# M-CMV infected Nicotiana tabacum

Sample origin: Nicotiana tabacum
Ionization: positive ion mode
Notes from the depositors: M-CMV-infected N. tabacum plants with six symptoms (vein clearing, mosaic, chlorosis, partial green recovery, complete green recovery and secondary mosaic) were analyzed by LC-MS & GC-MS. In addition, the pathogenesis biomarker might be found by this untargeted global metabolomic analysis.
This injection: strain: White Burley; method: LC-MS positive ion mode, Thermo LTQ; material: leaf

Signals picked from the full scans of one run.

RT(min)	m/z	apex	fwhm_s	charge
1.45	300.1	2.1e4	2	-
1.45	286.1	4.5e4	2	-
1.45	236.0	4.2e4	5	-
1.45	391.2	3.0e4	9	-
1.45	392.0	2.8e4	2	-
1.45	397.0	2.1e4	3	1
1.46	253.0	3.4e4	3	-
1.46	260.2	3.1e4	2	-
1.46	105.2	2.9e4	9	-
1.46	291.2	2.9e4	2	-
1.46	319.1	1.6e4	3	-
1.47	322.3	1.9e4	2	-
1.47	318.2	1.2e4	5	-
1.47	298.1	1.4e4	4	-
1.48	263.0	6.1e4	2	1
1.48	307.1	5.9e4	2	1
1.48	148.1	2.8e4	9	-
1.48	294.0	1.9e4	3	-
1.48	91.9	1.9e4	16	-
1.48	154.1	1.5e4	3	-
1.48	191.2	1.3e4	7	-
1.48	384.2	1.2e4	2	-
1.49	410.1	3.2e4	2	1
1.49	295.4	3.1e4	3	-
1.49	262.3	2.3e4	2	-
1.49	216.1	2.1e4	5	-
1.49	162.1	2.0e4	4	-
1.49	254.1	1.9e4	3	-
1.49	259.2	1.5e4	2	-
1.49	214.2	1.3e4	3	-
1.49	80.2	1.2e4	3	-
1.49	435.2	1.8e4	2	1
1.49	233.1	1.6e4	7	-
1.50	284.2	3.0e4	2	-
1.50	90.1	2.4e4	9	-
1.50	85.0	2.1e4	10	-
1.50	296.4	1.7e4	3	-
1.50	475.4	1.4e4	2	-
1.51	118.1	3.8e4	14	-
1.51	328.2	2.0e4	1	-
1.51	314.1	1.5e4	2	-
1.51	178.1	1.5e4	8	-
1.51	252.2	1.5e4	2	-
1.52	346.2	3.4e4	2	-
1.53	481.7	4.5e4	2	-
1.53	326.9	3.1e4	2	-
1.53	89.1	2.5e4	2	-
1.53	480.1	2.4e4	2	-
1.53	525.0	1.9e4	3	1
1.53	421.1	1.8e4	2	-
1.53	480.9	1.5e4	2	-
1.53	412.0	1.4e4	4	-
1.53	732.3	1.4e4	4	-
1.53	435.0	1.4e4	2	-
1.53	251.1	1.3e4	3	-
1.53	537.2	1.2e4	3	-
1.53	322.3	1.2e4	4	-
1.53	367.3	1.2e4	2	-
1.53	736.4	1.1e4	2	-
1.54	207.2	3.5e4	2	-
1.54	387.1	3.0e4	2	1
1.54	291.0	2.5e4	2	-
1.54	370.3	1.6e4	4	-
1.54	261.1	1.5e4	2	-
1.54	422.0	1.3e4	3	-
1.54	374.5	1.2e4	2	-
1.54	434.2	1.2e4	2	-
1.54	476.8	1.2e4	5	1
1.54	695.0	1.1e4	3	-
1.54	82.8	5.8e4	13	-
1.54	157.1	4.7e4	3	-
1.54	215.1	2.2e4	28	-
1.54	587.1	1.2e4	2	-
1.54	475.3	1.2e4	2	-
1.55	263.1	2.0e4	3	-
1.55	154.1	1.6e4	4	-
1.55	410.0	1.2e4	2	-
1.56	219.1	1.8e4	16	-
1.56	306.2	1.4e4	3	-
1.56	680.2	6.0e4	1	1
1.56	314.1	2.3e4	1	-
1.56	229.2	2.2e4	3	-
1.56	685.4	1.1e4	2	-
1.57	236.0	3.3e4	3	-
1.57	295.3	2.7e4	2	-
1.57	300.2	2.3e4	5	-
1.57	324.2	1.4e4	3	-
1.57	302.2	1.4e4	3	-
1.57	310.2	1.3e4	7	-
1.58	147.1	3.0e4	22	-
1.58	446.1	2.6e4	1	1
1.58	252.1	2.0e4	2	-
1.58	441.0	1.2e4	9	-
1.58	251.1	1.2e4	3	-
1.58	224.1	1.8e4	10	-
1.58	397.4	1.1e4	2	-
1.58	82.3	1.1e4	8	-
1.59	162.2	3.2e4	7	-
1.59	294.2	1.6e4	4	-
1.59	319.2	1.2e4	2	-
1.60	152.1	6.0e4	3	-
1.60	295.8	3.4e4	3	-
1.60	261.2	1.4e4	2	-
1.60	257.2	1.4e4	2	-
1.61	122.1	2.5e4	2	-
1.61	189.2	2.2e4	2	-
1.61	323.8	1.7e4	6	-
1.62	328.1	4.1e4	2	-
1.62	233.2	1.9e4	3	-
1.62	242.1	1.8e4	4	-
1.62	292.2	1.2e4	2	-
1.63	301.3	1.5e4	8	-
1.64	240.2	2.0e4	3	-
1.64	105.1	2.0e4	7	-
1.64	440.7	1.2e4	2	-
1.64	226.1	2.5e4	2	-
1.64	228.2	1.2e4	2	-
1.65	268.1	1.3e4	5	-
1.65	374.2	1.3e4	2	-
1.65	496.5	1.1e4	2	-
1.66	230.1	5.9e4	2	1
1.66	235.2	1.9e4	5	-
1.66	303.5	1.8e4	8	-
1.66	191.1	4.7e4	2	-
1.66	221.1	1.2e4	6	-
1.68	320.1	4.4e4	2	1
1.68	275.2	3.7e4	2	-
1.68	371.2	2.5e4	2	-
1.68	101.0	2.2e4	43	-
1.68	253.2	1.3e4	2	-
1.68	256.2	1.2e4	10	-
1.68	441.0	1.2e4	3	-
1.69	156.1	2.5e4	2	-
1.69	333.2	1.5e4	2	-
1.70	234.1	3.2e4	10	-
1.70	284.2	1.7e4	2	-
1.71	285.1	1.1e4	3	-
1.71	366.1	6.3e4	3	1
1.71	238.1	3.4e4	2	-
1.71	119.9	3.4e4	3	-
1.71	213.0	2.9e4	3	-
1.71	172.1	2.3e4	8	-
1.71	175.0	1.8e4	2	-
1.71	326.2	1.6e4	3	-
1.71	356.2	1.3e4	2	-
1.72	119.0	2.7e4	12	-
1.73	358.2	6.5e4	2	1
1.73	217.1	2.2e4	5	-
1.73	357.5	1.4e4	2	-
1.73	428.4	1.3e4	2	-
1.74	538.4	1.7e4	2	-
1.74	320.0	1.4e4	2	-
1.74	322.3	1.3e4	2	-
1.74	281.2	1.9e4	2	-
1.74	400.3	1.2e4	2	-
1.75	287.1	4.5e4	4	-
1.75	383.2	1.7e4	2	1
1.75	352.1	1.5e4	4	-
1.76	443.4	5.6e4	2	1
1.76	406.4	1.4e4	3	-
1.76	394.7	1.2e4	3	-
1.76	262.1	3.2e4	2	1
1.76	243.2	2.9e4	2	-
1.76	295.5	2.6e4	3	-
1.77	275.2	3.3e4	2	-
1.77	286.3	3.2e4	3	-
1.77	364.0	1.3e4	2	-
1.77	306.2	1.1e4	4	-
1.78	209.2	5.7e4	2	-
1.79	317.3	1.5e4	5	-
1.79	214.1	1.4e4	15	-
1.79	276.0	1.3e4	4	-
1.79	236.2	4.2e4	2	-
1.79	455.4	4.2e4	2	1
1.79	318.1	2.5e4	2	-
1.80	128.1	2.0e4	2	-
1.80	404.3	1.5e4	4	-
1.80	179.1	1.4e4	13	-
1.81	403.6	5.4e4	2	-
1.81	281.2	2.6e4	3	-
1.81	790.7	2.6e4	3	1
1.81	316.2	1.2e4	5	-
1.81	465.5	1.2e4	6	-
1.81	242.1	5.3e4	3	-
1.81	461.0	4.3e4	3	1
1.81	319.1	2.1e4	2	-
1.81	114.1	2.0e4	10	-
1.81	491.9	1.5e4	3	1
1.81	536.2	1.5e4	2	-
1.81	438.4	1.4e4	3	-
1.82	190.1	2.7e4	3	-
1.82	440.7	1.1e4	7	-
1.84	295.2	2.7e4	8	-
1.84	335.3	1.6e4	2	-
1.84	374.2	2.8e4	2	-
1.84	155.1	1.2e4	11	-
1.84	388.2	1.2e4	5	-
1.85	201.0	3.6e4	4	-
1.85	386.2	1.2e4	2	-
1.86	452.1	2.7e4	2	-
1.87	282.2	3.9e4	2	1
1.87	243.1	2.0e4	2	-
1.87	226.1	1.1e4	10	-
1.87	219.1	3.4e4	2	-
1.87	364.1	2.0e4	2	1
1.88	298.1	3.7e4	2	-
1.89	303.4	2.7e4	3	-
1.89	382.3	1.9e4	2	-
1.89	313.3	1.4e4	2	-
1.89	178.1	1.2e4	11	-
1.89	452.1	5.0e4	2	1
1.89	302.3	3.7e4	2	-
1.89	305.2	2.4e4	9	-
1.89	248.1	1.4e4	4	-
1.89	370.2	1.3e4	3	-
1.89	284.1	1.3e4	3	-
1.89	369.1	1.3e4	2	-
1.90	247.0	4.5e4	2	-
1.90	451.1	3.5e4	2	-
1.90	246.0	2.6e4	2	-
1.90	435.1	1.8e4	2	1
1.90	258.1	1.5e4	3	-
1.90	446.1	1.5e4	2	-
1.91	343.2	6.4e4	1	-
1.91	243.9	4.5e4	2	-
1.91	342.2	3.0e4	2	-
1.91	485.5	2.9e4	2	1
1.91	245.0	2.1e4	1	-
1.91	450.0	1.7e4	2	-
1.91	257.1	1.2e4	4	-
1.91	463.1	1.1e4	3	-
1.91	170.2	5.5e4	2	-
1.91	338.0	4.0e4	2	-
1.91	462.2	1.5e4	2	-
1.91	448.9	1.5e4	2	-
1.91	322.2	1.3e4	2	-
1.91	341.2	1.2e4	2	-
1.92	339.1	3.2e4	2	1
1.92	337.0	3.2e4	1	-
1.92	336.0	2.1e4	2	-
1.92	444.0	5.8e4	2	1
1.92	430.2	3.0e4	2	1
1.92	239.1	2.7e4	2	-
1.92	238.3	2.5e4	2	-
1.92	297.0	2.3e4	2	-
1.92	555.9	1.9e4	1	-
1.92	443.2	1.6e4	2	-
1.92	249.1	1.5e4	4	-
1.93	225.1	6.1e4	3	-
1.93	353.0	2.5e4	3	-
1.93	392.2	2.3e4	2	1
1.93	226.1	2.0e4	4	-
1.93	227.2	1.9e4	3	-
1.93	431.7	1.7e4	3	-
1.93	267.2	1.2e4	3	-
1.94	284.0	4.5e4	4	-
1.94	298.1	2.9e4	2	1
1.94	270.1	1.8e4	5	-
1.94	289.3	1.3e4	3	-
1.95	100.0	5.0e4	2	-
1.95	148.1	2.3e4	27	-
1.95	224.1	1.8e4	4	-
1.96	295.9	3.5e4	8	-
1.96	449.3	1.9e4	2	1
1.96	301.3	1.7e4	3	-
1.96	282.2	1.3e4	4	-
1.96	324.1	1.2e4	3	-
1.96	597.6	1.2e4	1	-
1.97	219.2	5.7e4	2	-
1.97	250.2	2.7e4	2	-
1.97	237.1	2.5e4	3	-
1.97	246.1	2.3e4	2	-
1.97	659.6	1.8e4	2	1
1.97	286.4	1.7e4	7	-
1.98	361.3	1.8e4	2	1
1.98	362.3	1.2e4	3	-
1.98	138.1	3.5e4	2	-
1.98	407.5	1.4e4	3	-
1.99	242.1	2.2e4	3	-
1.99	256.1	2.1e4	4	-
1.99	154.0	1.7e4	3	-
2.00	105.1	3.5e4	4	-
2.00	260.1	2.9e4	2	-
2.00	408.2	2.6e4	3	-
2.00	228.1	1.7e4	4	-
2.00	455.5	1.7e4	2	-
2.00	223.0	1.5e4	5	-
2.00	292.2	1.5e4	2	-
2.00	290.2	1.4e4	4	-
2.00	261.2	1.3e4	3	-
2.00	272.1	1.2e4	5	-
2.01	194.2	3.5e4	4	-
2.01	257.2	1.9e4	3	-
2.01	82.3	1.2e4	6	-
2.01	206.0	3.9e4	6	-
2.01	386.1	1.4e4	4	-
2.01	385.1	1.3e4	3	-
2.02	182.0	4.2e4	12	-
2.02	627.5	1.4e4	2	1
2.02	486.1	1.2e4	2	1
2.03	473.2	2.5e4	2	1
2.03	353.2	1.8e4	2	1
2.04	309.2	2.0e4	5	-
2.04	347.3	1.9e4	3	-
2.04	203.1	5.6e4	3	-
2.06	449.3	2.6e4	2	1
2.06	268.1	1.8e4	2	-
2.06	80.2	1.7e4	4	-
2.06	121.1	1.4e4	20	-
2.06	188.1	4.1e4	2	-
2.06	189.1	2.9e4	2	-
2.06	158.1	2.6e4	4	-
2.06	306.2	2.4e4	2	-
2.06	233.1	2.0e4	3	-
2.06	248.1	1.6e4	2	-
2.07	175.1	1.8e4	3	-
2.08	140.0	2.4e4	2	-
2.09	218.1	3.7e4	2	-
2.09	346.2	2.9e4	2	-
2.09	462.1	2.6e4	2	-
2.09	261.1	1.6e4	2	-
2.09	307.2	1.3e4	4	-
2.10	234.1	4.5e4	3	-
2.10	238.2	3.1e4	2	-
2.10	319.2	2.0e4	3	-
2.10	310.1	1.7e4	4	-
2.11	265.2	4.3e4	2	-
2.11	293.3	1.9e4	3	-
2.12	385.1	4.9e4	3	1
2.12	257.1	4.0e4	4	-
2.12	85.1	2.9e4	15	-
2.12	282.2	2.1e4	2	-
2.12	384.2	1.9e4	2	-
2.12	684.4	1.7e4	2	-
2.12	264.0	1.2e4	4	-
2.13	296.1	4.7e4	6	-
2.14	146.0	3.4e4	2	-
2.14	303.4	2.7e4	4	-
2.15	166.1	5.6e4	3	-
2.15	332.3	3.1e4	2	1
2.15	364.3	2.9e4	3	1
2.15	342.2	1.3e4	2	-
2.15	227.1	1.2e4	7	-
2.15	212.1	4.4e4	2	-
2.15	230.0	3.9e4	2	-
2.15	235.2	3.1e4	7	-
2.15	92.0	2.3e4	15	-
2.15	160.1	2.2e4	8	-
2.15	359.3	1.8e4	3	-
2.15	358.4	1.5e4	2	-
2.15	284.2	1.5e4	2	-
2.16	247.2	1.7e4	3	-
2.16	228.1	1.6e4	3	-
2.16	371.2	1.3e4	2	-
2.16	254.1	1.1e4	7	-
2.17	409.3	1.2e4	8	-
2.17	236.0	1.8e4	15	-
2.18	391.2	4.9e4	11	-
2.18	118.0	4.8e4	15	-
2.18	208.0	3.6e4	2	-
2.19	116.0	4.2e4	15	-
2.19	253.2	3.2e4	2	-
2.20	322.6	1.3e4	4	-
2.20	186.1	5.0e4	14	-
2.20	354.2	1.4e4	5	-
2.21	263.9	1.6e4	3	-
2.21	80.2	1.5e4	6	-
2.21	351.4	1.3e4	6	-
2.22	177.1	1.2e4	7	-
2.23	300.3	6.2e4	4	-
2.23	301.2	4.2e4	6	-
2.23	599.6	4.1e4	2	-
2.23	303.3	3.4e4	3	-
2.23	307.3	2.7e4	3	-
2.23	330.2	1.9e4	2	1
2.23	483.4	1.9e4	2	-
2.23	245.1	1.8e4	2	-
2.23	308.2	1.2e4	4	-
2.23	292.3	1.2e4	1	-
2.24	306.1	5.4e4	2	-
2.24	323.0	3.3e4	2	-
2.25	370.2	3.1e4	2	1
2.25	489.8	2.1e4	3	-
2.25	890.2	4.9e4	1	1
2.25	392.2	4.2e4	3	-
2.25	681.3	2.7e4	1	-
2.25	515.2	2.5e4	2	1
2.25	600.6	2.0e4	2	-
2.25	283.0	1.6e4	2	-
2.25	646.8	1.4e4	2	-
2.25	340.3	1.3e4	4	-
2.26	488.0	6.7e4	2	1
2.26	517.9	2.2e4	2	1
2.26	440.2	1.7e4	3	-
2.26	743.6	1.7e4	2	-
2.26	372.2	1.3e4	2	-
2.26	847.4	1.3e4	3	-
2.27	441.0	4.4e4	3	-
2.27	600.1	1.8e4	2	1
2.27	341.0	1.5e4	3	-
